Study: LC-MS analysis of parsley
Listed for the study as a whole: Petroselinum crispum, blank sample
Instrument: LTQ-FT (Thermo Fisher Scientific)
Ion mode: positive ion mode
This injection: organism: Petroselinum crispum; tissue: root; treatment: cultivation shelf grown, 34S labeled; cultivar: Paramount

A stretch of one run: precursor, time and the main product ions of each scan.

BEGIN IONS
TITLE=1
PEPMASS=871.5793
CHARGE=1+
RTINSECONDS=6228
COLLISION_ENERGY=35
533.4072 51
534.4324 15
561.4221 3
592.6567 24
593.4462 100
594.3744 31
END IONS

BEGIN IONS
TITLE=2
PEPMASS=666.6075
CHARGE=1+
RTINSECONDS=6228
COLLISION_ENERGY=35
212.1610 10
248.8644 13
442.0803 15
511.5384 18
528.7766 16
553.0330 10
554.5063 10
573.0988 14
577.9103 11
585.3779 12
589.7067 15
603.4495 18
607.4461 54
616.6320 39
617.3458 58
620.1508 12
621.0215 18
632.4525 19
634.4659 11
635.3921 55
647.6004 67
648.5929 100
END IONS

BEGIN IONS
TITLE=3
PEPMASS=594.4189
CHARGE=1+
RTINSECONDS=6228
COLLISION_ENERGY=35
195.2177 9
229.2274 12
257.1675 8
271.1187 12
281.1857 8
311.3442 9
341.3340 10
355.1645 14
383.3608 9
467.5352 59
485.3453 100
488.4750 8
503.3112 14
527.1995 12
533.3839 8
534.4947 15
544.2414 15
545.2958 10
545.8968 10
563.4935 32
575.6329 30
576.4716 61
END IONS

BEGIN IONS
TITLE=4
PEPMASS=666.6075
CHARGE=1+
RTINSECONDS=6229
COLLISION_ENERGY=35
267.1763 10
274.2068 9
275.2151 14
287.0236 9
311.2753 18
322.0855 9
365.4252 10
367.1234 15
407.8993 11
485.4880 9
516.3102 11
539.8156 11
600.8783 10
601.7828 28
609.2310 23
611.6749 10
619.6335 47
622.6816 100
623.5169 16
632.8401 28
633.5049 13
650.5587 35
END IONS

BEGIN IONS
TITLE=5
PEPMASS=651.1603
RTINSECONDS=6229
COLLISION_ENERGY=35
271.0682 100
403.3480 3
433.1989 3
443.1929 2
475.1586 4
519.2130 85
565.3232 7
601.3826 4
605.4843 3
618.4064 3
619.4468 6
632.8136 41
633.8538 14
END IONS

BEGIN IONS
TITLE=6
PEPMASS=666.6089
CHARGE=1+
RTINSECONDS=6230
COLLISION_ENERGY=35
368.2510 15
422.4045 15
493.4321 22
520.4623 23
522.1895 20
534.1205 16
547.2974 38
554.2538 32
581.4625 18
585.2727 25
603.2545 66
607.5323 46
616.5428 40
617.6106 100
620.2800 29
620.8979 19
623.6703 62
635.4092 66
639.3083 23
647.8115 55
648.6489 78
649.8683 33
END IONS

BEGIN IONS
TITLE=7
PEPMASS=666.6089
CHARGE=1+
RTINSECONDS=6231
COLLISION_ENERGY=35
327.7708 16
411.4003 23
417.1551 22
445.5392 19
469.8234 14
479.7521 22
507.2747 17
579.5378 15
585.5030 18
591.5132 14
593.5311 19
603.4744 15
607.8469 22
617.8127 18
623.2015 14
636.2961 22
639.4588 15
642.9849 14
648.8849 81
649.7108 100
650.4798 35
651.4293 21
END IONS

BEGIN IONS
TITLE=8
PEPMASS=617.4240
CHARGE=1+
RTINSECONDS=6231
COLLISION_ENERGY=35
209.1484 4
221.0188 9
256.2421 3
287.2553 6
355.1843 4
362.1721 3
391.3680 9
395.4031 4
408.3178 3
413.4970 3
421.6615 6
435.5286 3
483.8248 3
511.9779 3
518.3176 4
537.3273 4
550.3622 4
574.5681 4
581.7614 8
585.8486 4
599.3929 100
600.3895 7
END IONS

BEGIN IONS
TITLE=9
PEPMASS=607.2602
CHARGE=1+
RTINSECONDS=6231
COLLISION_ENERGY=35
531.4807 5
534.4482 3
539.3485 2
547.3494 100
548.4082 17
575.3582 2
579.3373 3
588.4196 3
589.3497 7
END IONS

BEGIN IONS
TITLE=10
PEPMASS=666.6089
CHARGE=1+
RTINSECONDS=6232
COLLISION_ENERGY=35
262.7711 12
265.2559 27
310.3719 100
431.7144 14
443.2245 13
452.5446 9
458.5300 9
461.3661 9
493.2765 11
538.3001 11
601.5971 20
606.7152 9
608.2338 28
613.6115 12
619.5776 57
622.8074 49
626.4548 21
636.4355 19
637.4955 13
649.8054 27
650.5292 81
651.1877 11
END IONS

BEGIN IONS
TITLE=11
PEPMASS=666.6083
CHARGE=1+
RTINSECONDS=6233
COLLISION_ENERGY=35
264.3257 27
272.1937 16
285.0491 17
335.0261 15
349.4054 29
350.3989 21
361.1429 15
424.1160 15
477.5609 18
479.2917 30
511.2040 15
603.3808 36
607.4786 20
608.7504 15
616.6583 34
617.5989 100
621.6106 22
623.4521 38
635.5106 39
647.8135 31
648.5953 81
649.2493 23
END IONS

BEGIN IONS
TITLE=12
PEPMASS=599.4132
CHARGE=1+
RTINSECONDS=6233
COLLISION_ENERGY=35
203.1730 3
209.1644 4
211.1768 3
221.1038 13
233.1994 5
237.1233 3
247.1819 4
281.2235 7
285.2758 3
299.2902 4
365.1596 4
371.2148 3
377.3405 4
391.4016 7
415.4073 5
441.3301 8
489.5032 7
493.4691 5
507.3954 100
525.3392 3
563.5017 10
581.4734 53
END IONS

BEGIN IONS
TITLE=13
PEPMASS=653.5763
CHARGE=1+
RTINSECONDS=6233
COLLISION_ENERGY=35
187.0298 8
200.9880 21
215.1334 15
271.1044 18
299.1406 7
319.2646 11
327.3130 8
333.2975 12
341.3444 11
355.2386 28
369.4459 20
383.3038 100
389.3624 20
401.2098 20
407.1677 9
521.2416 16
585.6649 8
603.6270 10
617.6422 10
621.3429 31
634.8353 19
635.5391 31
END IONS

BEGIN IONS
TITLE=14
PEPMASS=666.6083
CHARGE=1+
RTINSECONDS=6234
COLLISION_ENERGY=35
201.2344 10
203.0811 6
287.2498 7
297.6906 7
310.1349 7
375.4114 7
389.4687 9
411.7974 6
433.1054 6
483.0269 9
487.4048 6
502.7779 6
521.5941 9
544.7207 8
589.8938 8
605.5473 14
617.5437 7
618.3412 9
623.2733 6
636.6028 8
639.5891 15
649.4890 100
END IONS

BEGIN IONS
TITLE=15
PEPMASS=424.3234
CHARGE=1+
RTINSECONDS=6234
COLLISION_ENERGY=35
375.3269 100
393.3376 2
405.7810 2
406.4454 8
END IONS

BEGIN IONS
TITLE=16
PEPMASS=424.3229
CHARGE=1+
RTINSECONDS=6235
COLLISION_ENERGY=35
375.3481 100
406.1943 11
END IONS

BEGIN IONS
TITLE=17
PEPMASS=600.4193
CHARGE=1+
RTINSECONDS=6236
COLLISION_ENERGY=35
190.1965 6
195.1494 6
221.1183 25
222.1243 7
237.1373 20
248.2479 6
287.2233 7
299.2644 9
303.2778 7
325.3532 9
352.3555 32
373.3015 8
377.3806 10
493.4692 10
507.4395 100
508.5305 81
520.3961 69
563.4874 12
564.4425 6
581.4680 72
582.4611 74
583.4370 6
END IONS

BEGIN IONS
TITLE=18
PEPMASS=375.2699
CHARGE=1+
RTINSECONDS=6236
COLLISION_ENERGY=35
131.0593 22
143.0034 30
145.1031 18
157.0191 20
159.0683 22
171.0229 32
185.0761 33
187.1655 32
195.0343 37
199.1045 17
213.1042 100
235.1298 18
239.2385 17
263.2943 20
277.3206 18
290.2219 33
291.2269 73
295.3188 21
305.2455 27
319.1885 32
347.3163 39
357.3190 70
END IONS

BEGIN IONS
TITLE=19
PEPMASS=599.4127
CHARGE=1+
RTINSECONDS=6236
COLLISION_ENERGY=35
209.1096 4
221.1460 12
233.1891 3
259.1378 3
281.2870 5
285.2821 3
299.1888 3
364.3595 3
365.3187 4
373.3911 6
377.3687 7
391.3141 6
401.4914 4
415.4348 6
441.4217 8
489.7166 3
507.4035 100
525.3483 5
541.4009 3
549.2741 3
563.6011 9
581.4739 54
END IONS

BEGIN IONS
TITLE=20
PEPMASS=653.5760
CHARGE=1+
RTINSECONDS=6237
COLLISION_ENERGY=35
191.0628 10
201.1287 15
205.0568 9
215.2519 17
271.2757 20
273.1735 11
317.3893 6
341.3382 12
350.8402 10
355.1934 21
369.3354 15
383.4214 100
389.3585 21
401.1283 27
407.0281 6
520.9159 22
603.4033 7
607.9882 7
621.5181 6
635.2567 31
635.9356 13
636.6782 10
END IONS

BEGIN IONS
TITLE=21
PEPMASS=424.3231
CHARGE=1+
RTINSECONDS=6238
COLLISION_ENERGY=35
375.3138 100
406.2533 10
END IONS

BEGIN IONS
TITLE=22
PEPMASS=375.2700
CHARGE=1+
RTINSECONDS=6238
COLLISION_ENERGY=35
129.0477 17
130.9736 19
143.1059 24
157.0594 15
159.0390 22
161.0958 16
170.9902 34
185.1660 32
187.1264 31
195.1060 34
213.1554 100
239.1555 14
249.2268 17
263.2352 14
277.2427 18
290.2218 27
291.2096 76
295.2736 26
305.2379 28
319.2709 28
347.4263 34
357.2814 65
END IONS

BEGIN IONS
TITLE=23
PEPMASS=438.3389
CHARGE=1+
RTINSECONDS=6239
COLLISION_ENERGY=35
375.3641 100
393.2009 3
419.7949 3
420.4129 9
END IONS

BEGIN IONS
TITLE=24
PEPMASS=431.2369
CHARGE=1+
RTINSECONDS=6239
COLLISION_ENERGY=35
211.1998 27
255.2437 12
272.0522 13
285.2469 38
312.8793 12
331.1699 13
343.2765 63
345.2451 17
346.1520 17
347.3859 15
362.9846 32
369.0818 28
381.3260 85
385.2829 23
389.7421 20
393.3588 20
396.2970 13
399.2058 55
400.0410 16
402.1682 27
412.9275 100
414.3168 21
END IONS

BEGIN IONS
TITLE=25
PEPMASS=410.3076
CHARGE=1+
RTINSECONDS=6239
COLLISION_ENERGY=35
157.0911 55
173.1448 23
175.0438 30
189.2132 25
196.9647 23
243.0204 56
251.2657 34
256.2535 30
283.1691 21
284.1479 25
294.2399 47
298.2906 43
312.0321 100
318.2230 28
324.2633 23
325.2264 21
366.2170 38
368.1628 28
374.4334 26
392.3945 98
393.3436 49
395.7888 25
END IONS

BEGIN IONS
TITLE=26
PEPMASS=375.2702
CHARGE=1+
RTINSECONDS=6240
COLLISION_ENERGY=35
130.9833 16
142.9994 23
145.1407 15
157.0122 14
159.0182 23
161.1432 14
171.0606 31
185.1754 33
187.1043 27
195.0776 35
199.1279 15
213.2070 100
235.2133 14
249.1535 18
277.2567 16
290.2091 22
291.2377 67
295.3042 23
305.3424 22
319.3150 23
347.4167 30
357.3515 67
END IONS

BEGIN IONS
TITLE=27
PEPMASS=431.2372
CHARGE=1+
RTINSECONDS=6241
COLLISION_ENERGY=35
211.0252 15
252.9795 17
267.2320 22
279.1895 15
318.1469 20
318.8039 15
336.0714 19
341.3339 22
342.9955 23
345.3402 22
357.2469 37
359.3982 17
367.2961 37
371.1967 19
381.2981 22
385.2679 64
389.4725 64
399.4800 19
402.4648 28
403.4382 42
411.8692 19
413.3260 100
END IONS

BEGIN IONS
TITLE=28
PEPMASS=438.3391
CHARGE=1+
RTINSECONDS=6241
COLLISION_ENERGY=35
375.3274 100
393.4219 4
419.7905 3
420.4016 11
END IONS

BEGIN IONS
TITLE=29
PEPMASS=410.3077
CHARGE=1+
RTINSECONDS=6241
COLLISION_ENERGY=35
157.0960 43
171.1233 20
187.9753 20
199.1339 41
213.0521 37
222.1175 24
236.2836 17
247.0929 22
251.1733 17
252.2631 21
254.2880 17
261.1675 20
271.2996 55
275.1947 21
281.3499 38
283.2621 17
293.2082 31
349.3331 21
352.1805 18
369.3145 20
391.3221 80
392.4204 100
END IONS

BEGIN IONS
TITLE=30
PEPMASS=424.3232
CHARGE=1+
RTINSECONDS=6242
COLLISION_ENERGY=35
375.3253 100
376.4453 35
392.3839 2
406.2370 14
407.4204 5
END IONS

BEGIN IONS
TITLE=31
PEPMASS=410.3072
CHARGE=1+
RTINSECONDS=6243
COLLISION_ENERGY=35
173.0828 31
183.1903 23
188.9142 36
223.2028 18
224.2408 18
237.2566 17
242.2632 32
246.9940 21
251.3024 23
253.2953 18
255.1762 36
258.2444 38
271.3015 100
280.2336 15
297.2939 20
299.3448 18
324.9016 31
363.7248 18
379.2568 23
391.3973 72
392.2654 77
END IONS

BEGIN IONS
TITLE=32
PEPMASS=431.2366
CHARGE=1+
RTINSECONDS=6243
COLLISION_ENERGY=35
164.9965 20
193.1616 20
198.9491 16
209.1906 18
213.0067 21
235.2487 14
280.7793 21
283.2798 100
287.1856 23
300.2978 21
301.9896 27
357.3393 35
377.4578 18
381.1532 39
395.2163 19
399.1339 75
END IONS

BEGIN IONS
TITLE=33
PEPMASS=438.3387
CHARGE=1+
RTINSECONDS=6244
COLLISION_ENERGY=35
375.3816 100
393.3720 4
419.7380 2
420.3543 11
END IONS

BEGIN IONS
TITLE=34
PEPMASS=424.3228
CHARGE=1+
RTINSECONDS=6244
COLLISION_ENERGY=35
375.3028 100
376.4036 22
392.2476 4
393.4068 2
406.2203 15
END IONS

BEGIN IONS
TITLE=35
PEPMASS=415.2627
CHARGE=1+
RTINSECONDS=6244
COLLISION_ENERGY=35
132.9070 14
163.1213 4
185.0561 2
247.1335 9
259.2385 2
261.1584 100
275.2684 3
283.8173 3
317.2533 3
328.2474 2
356.2037 2
358.1423 4
359.2353 3
365.2584 3
374.1479 3
386.2929 31
387.4088 4
390.8539 2
396.4565 12
397.3822 51
399.2517 4
399.8897 2
END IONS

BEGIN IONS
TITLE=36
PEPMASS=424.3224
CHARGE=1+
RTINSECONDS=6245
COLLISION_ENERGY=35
375.3470 100
376.4059 21
392.2601 8
393.3227 4
406.2240 16
407.3677 2
END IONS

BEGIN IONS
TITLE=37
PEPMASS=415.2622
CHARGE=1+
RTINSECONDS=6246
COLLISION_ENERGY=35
132.9726 9
150.9522 5
162.8261 7
241.2947 3
246.2325 2
247.2221 5
261.2018 100
262.1970 4
264.2313 3
270.9331 3
295.2423 3
340.9847 3
344.2839 5
355.4145 2
358.3730 5
365.3507 9
383.3063 2
386.3680 28
387.2363 14
397.3442 50
398.7422 3
400.3412 10
END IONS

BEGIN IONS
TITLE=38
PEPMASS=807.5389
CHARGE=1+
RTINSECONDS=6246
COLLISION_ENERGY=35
415.4290 100
503.3300 2
632.3557 2
788.6428 5
END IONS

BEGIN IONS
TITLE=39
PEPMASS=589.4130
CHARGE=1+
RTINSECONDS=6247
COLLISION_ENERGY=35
207.2597 3
221.1771 7
355.4190 2
427.4916 100
443.3425 3
479.2262 3
484.0114 2
521.2233 2
525.7675 3
528.7133 3
529.4188 3
539.4943 2
557.2783 3
570.6133 18
571.5165 16
END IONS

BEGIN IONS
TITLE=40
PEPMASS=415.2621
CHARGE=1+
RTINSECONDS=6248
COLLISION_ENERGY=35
132.8741 15
150.9818 5
162.9810 7
206.0262 3
227.0259 2
247.2539 4
248.0252 3
249.2782 3
261.1713 100
283.3290 3
330.2757 4
340.9133 4
351.3862 2
355.2627 2
356.7244 7
369.0693 5
386.3279 37
387.3680 7
396.3249 6
397.3170 49
399.3536 2
400.4576 3
END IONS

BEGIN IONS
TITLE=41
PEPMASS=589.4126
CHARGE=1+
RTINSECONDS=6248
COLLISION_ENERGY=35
409.4318 100
427.4269 10
571.5004 2
END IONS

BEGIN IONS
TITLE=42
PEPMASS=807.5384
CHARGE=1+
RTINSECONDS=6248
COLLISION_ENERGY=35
415.3598 100
421.3422 2
462.7419 3
479.5378 2
729.5323 3
746.5352 5
771.5754 2
789.1898 6
END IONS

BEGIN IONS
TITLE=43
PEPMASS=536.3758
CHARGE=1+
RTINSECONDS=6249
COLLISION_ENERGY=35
270.9897 25
284.2113 38
310.3305 17
360.2612 43
428.0114 43
459.4913 30
464.5339 38
492.9653 48
504.9522 28
507.4514 33
517.5316 100
518.4547 90
END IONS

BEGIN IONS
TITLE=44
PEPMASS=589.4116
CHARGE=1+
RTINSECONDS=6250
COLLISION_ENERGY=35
221.1943 3
281.6924 2
343.0330 2
401.3749 4
427.4518 100
431.3444 2
528.6671 2
529.5117 5
531.4042 3
539.5049 2
545.4971 3
553.4993 2
557.2273 6
570.4816 14
571.4978 24
END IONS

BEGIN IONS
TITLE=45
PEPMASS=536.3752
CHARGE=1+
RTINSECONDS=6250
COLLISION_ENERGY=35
267.1108 23
268.2555 32
283.1400 25
285.2689 41
294.3590 15
297.1530 28
349.9941 27
351.1801 28
375.2006 28
386.4538 23
393.6919 21
476.3932 34
490.5569 23
500.1178 51
502.3093 17
505.1428 17
518.0166 100
518.6283 95
519.4682 23
520.4063 15
END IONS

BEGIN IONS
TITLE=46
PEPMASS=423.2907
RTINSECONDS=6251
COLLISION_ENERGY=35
195.0936 3
229.1717 2
231.1658 2
259.2805 4
263.2001 2
271.3224 3
279.2440 4
283.2343 3
297.2088 5
311.2256 4
325.2647 2
329.2769 2
335.3600 4
337.3174 4
363.2994 50
373.2883 6
391.2777 100
395.3743 9
405.3191 11
END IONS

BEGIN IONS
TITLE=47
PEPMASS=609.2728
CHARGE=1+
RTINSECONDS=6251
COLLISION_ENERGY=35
531.3710 12
559.3624 4
591.3553 100
END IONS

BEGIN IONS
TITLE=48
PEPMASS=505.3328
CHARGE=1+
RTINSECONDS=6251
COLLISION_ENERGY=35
171.0322 22
267.9850 23
269.2616 12
271.0645 12
294.2303 10
309.2467 13
327.2759 11
347.2488 17
385.3900 7
405.2895 13
416.0942 10
444.0412 10
459.2888 10
469.7778 9
477.1791 11
478.5160 9
487.2178 100
488.5372 12
496.1744 27
END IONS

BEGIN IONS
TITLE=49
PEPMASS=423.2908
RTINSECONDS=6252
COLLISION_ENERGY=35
158.9255 2
195.1467 3
201.1494 2
259.2523 2
271.1280 3
279.1739 3
283.2685 3
297.3295 5
311.2336 4
327.3353 2
337.3411 4
345.4120 3
363.2908 50
373.3753 9
391.3085 100
395.3742 10
405.2842 9
END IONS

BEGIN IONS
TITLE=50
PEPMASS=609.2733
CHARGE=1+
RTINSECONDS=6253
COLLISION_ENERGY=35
531.3630 11
559.3284 4
591.3547 100
END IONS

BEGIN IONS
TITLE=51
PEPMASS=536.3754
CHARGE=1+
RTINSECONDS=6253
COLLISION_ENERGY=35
196.0831 30
253.3205 29
298.3437 100
299.8273 32
312.2570 92
390.3152 32
398.6882 35
455.0546 32
464.4927 41
471.4666 29
473.6592 95
474.5266 32
508.3806 76
509.5849 68
518.3637 77
519.3406 65
END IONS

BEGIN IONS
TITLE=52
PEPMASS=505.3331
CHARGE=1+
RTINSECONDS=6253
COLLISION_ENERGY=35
227.0585 13
290.2363 15
323.0684 7
329.3569 7
357.3475 8
379.1672 5
403.2563 8
428.3355 7
431.3224 15
445.5238 9
459.4738 7
469.4721 6
475.3464 5
477.3081 9
487.3592 100
END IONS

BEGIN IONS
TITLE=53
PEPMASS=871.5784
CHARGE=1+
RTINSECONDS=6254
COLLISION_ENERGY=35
533.3711 55
592.3189 17
593.3885 100
END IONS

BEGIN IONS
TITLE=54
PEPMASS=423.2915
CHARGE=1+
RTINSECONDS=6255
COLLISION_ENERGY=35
195.1167 3
201.1855 2
229.1221 2
271.2339 3
279.2302 3
283.3081 2
297.2545 4
311.2822 3
335.3298 3
337.3898 4
345.3940 3
363.3045 51
373.2914 7
391.2840 100
392.2592 3
395.3851 8
405.3784 10
END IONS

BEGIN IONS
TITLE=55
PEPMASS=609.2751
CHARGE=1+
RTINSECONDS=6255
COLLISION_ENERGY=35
531.3160 12
559.3613 4
591.3239 100
END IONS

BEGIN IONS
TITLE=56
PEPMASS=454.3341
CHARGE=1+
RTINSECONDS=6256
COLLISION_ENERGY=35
206.1971 24
363.8893 36
394.4312 18
422.1972 36
423.2213 51
427.0515 36
436.3600 63
437.3124 100
END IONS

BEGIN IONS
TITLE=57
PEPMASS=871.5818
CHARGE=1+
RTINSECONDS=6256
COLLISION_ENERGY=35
533.3874 55
561.3832 3
591.8484 2
592.6061 21
593.3997 100
END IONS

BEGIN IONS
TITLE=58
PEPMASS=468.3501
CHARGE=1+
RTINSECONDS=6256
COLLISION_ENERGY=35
239.1665 25
242.2019 22
244.1509 22
260.2060 25
271.2924 79
272.1362 35
273.1197 40
303.2509 30
304.0419 45
357.0763 25
385.0948 30
426.4756 40
436.2769 32
438.2119 100
453.3571 83
454.4484 49
END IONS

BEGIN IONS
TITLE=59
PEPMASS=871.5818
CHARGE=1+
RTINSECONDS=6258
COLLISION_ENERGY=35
533.3845 59
561.3333 2
592.5420 25
593.4039 100
END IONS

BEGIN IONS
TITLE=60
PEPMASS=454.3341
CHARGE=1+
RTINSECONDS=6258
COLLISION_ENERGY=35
240.1395 27
253.1240 31
356.1862 41
388.0963 66
394.6935 45
409.4731 45
423.1711 100
425.8112 45
434.0873 49
END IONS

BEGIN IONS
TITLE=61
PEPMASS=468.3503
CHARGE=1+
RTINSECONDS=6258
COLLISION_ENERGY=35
150.8981 23
156.9028 23
218.9236 23
286.0480 47
298.8500 23
325.3541 19
354.0846 30
368.2150 23
377.6930 26
381.2747 23
408.3957 38
410.2983 37
423.3839 33
436.2603 100
436.8878 52
439.3812 47
448.3337 42
449.3348 25
450.6751 60
454.5438 33
END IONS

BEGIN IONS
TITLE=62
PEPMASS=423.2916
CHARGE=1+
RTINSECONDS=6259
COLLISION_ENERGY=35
159.0760 3
229.2137 3
271.2213 3
279.1573 3
283.2459 3
297.2735 4
311.2750 5
327.2764 3
335.3232 3
337.3008 3
345.3749 3
363.3147 59
364.3300 21
373.3327 8
374.4016 4
375.3474 19
391.3385 100
392.3055 39
395.2779 8
396.3952 3
405.3800 11
406.4372 6
END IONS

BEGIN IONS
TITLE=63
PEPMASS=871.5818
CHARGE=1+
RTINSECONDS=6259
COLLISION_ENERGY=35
533.3935 51
534.4075 17
592.5244 20
593.4239 100
594.3809 31
END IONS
